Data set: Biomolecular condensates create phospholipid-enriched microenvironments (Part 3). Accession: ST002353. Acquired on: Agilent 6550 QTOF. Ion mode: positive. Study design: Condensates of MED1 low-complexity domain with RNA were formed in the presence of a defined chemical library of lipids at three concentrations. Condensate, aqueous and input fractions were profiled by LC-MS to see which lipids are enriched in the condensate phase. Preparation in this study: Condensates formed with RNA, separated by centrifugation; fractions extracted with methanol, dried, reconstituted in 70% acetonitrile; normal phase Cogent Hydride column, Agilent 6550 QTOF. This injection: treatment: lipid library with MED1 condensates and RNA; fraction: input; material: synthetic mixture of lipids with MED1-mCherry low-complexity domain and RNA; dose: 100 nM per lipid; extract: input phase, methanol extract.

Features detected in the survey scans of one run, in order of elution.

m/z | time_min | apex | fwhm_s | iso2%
351.155 | 9.73 | 2.4e4 | 6 | -
568.457 | 9.73 | 2.0e4 | 9 | -
235.170 | 9.73 | 1.3e4 | 33 | -
266.212 | 9.75 | 5.1e4 | 32 | -
413.283 | 9.75 | 1.2e4 | 4 | -
209.190 | 9.77 | 1.5e4 | 12 | -
343.223 | 9.77 | 1.3e4 | 5 | -
314.304 | 9.78 | 2.4e4 | 8 | -
458.419 | 9.78 | 1.6e4 | 6 | -
213.185 | 9.78 | 1.3e4 | 27 | -
542.442 | 9.80 | 1.8e4 | 10 | -
456.404 | 9.80 | 1.6e4 | 10 | -
247.093 | 9.83 | 2.4e4 | 12 | -
258.279 | 9.85 | 2.7e4 | 13 | -
246.108 | 9.85 | 2.6e4 | 10 | -
370.091 | 9.85 | 1.8e4 | 12 | -
186.088 | 9.85 | 1.2e4 | 9 | -
244.206 | 9.87 | 3.7e4 | 17 | -
188.103 | 9.87 | 3.3e4 | 11 | -
159.076 | 9.87 | 3.0e4 | 12 | -
275.136 | 9.90 | 1.5e4 | 9 | -
426.359 | 9.93 | 4.3e4 | 12 | -
637.135 | 9.93 | 2.6e4 | 10 | -
281.295 | 9.93 | 9.1e3 | 5 | -
244.264 | 9.95 | 1.0e4 | 6 | -
689.065 | 9.95 | 1.0e4 | 4 | -
561.111 | 9.95 | 9.0e3 | 4 | -
562.098 | 9.95 | 8.7e3 | 4 | -
368.425 | 9.97 | 2.0e4 | 11 | -
254.175 | 9.97 | 1.1e4 | 17 | -
651.142 | 9.97 | 1.1e4 | 7 | -
252.240 | 9.97 | 1.1e4 | 20 | -
346.021 | 9.98 | 4.5e4 | 9 | -
414.358 | 9.98 | 3.6e4 | 12 | -
653.124 | 9.98 | 1.3e4 | 6 | -
360.036 | 9.98 | 1.2e4 | 7 | -
220.175 | 10.00 | 1.8e4 | 18 | -
249.193 | 10.00 | 8.5e3 | 6 | -
367.147 | 10.02 | 4.3e4 | 11 | -
228.232 | 10.02 | 1.8e4 | 15 | -
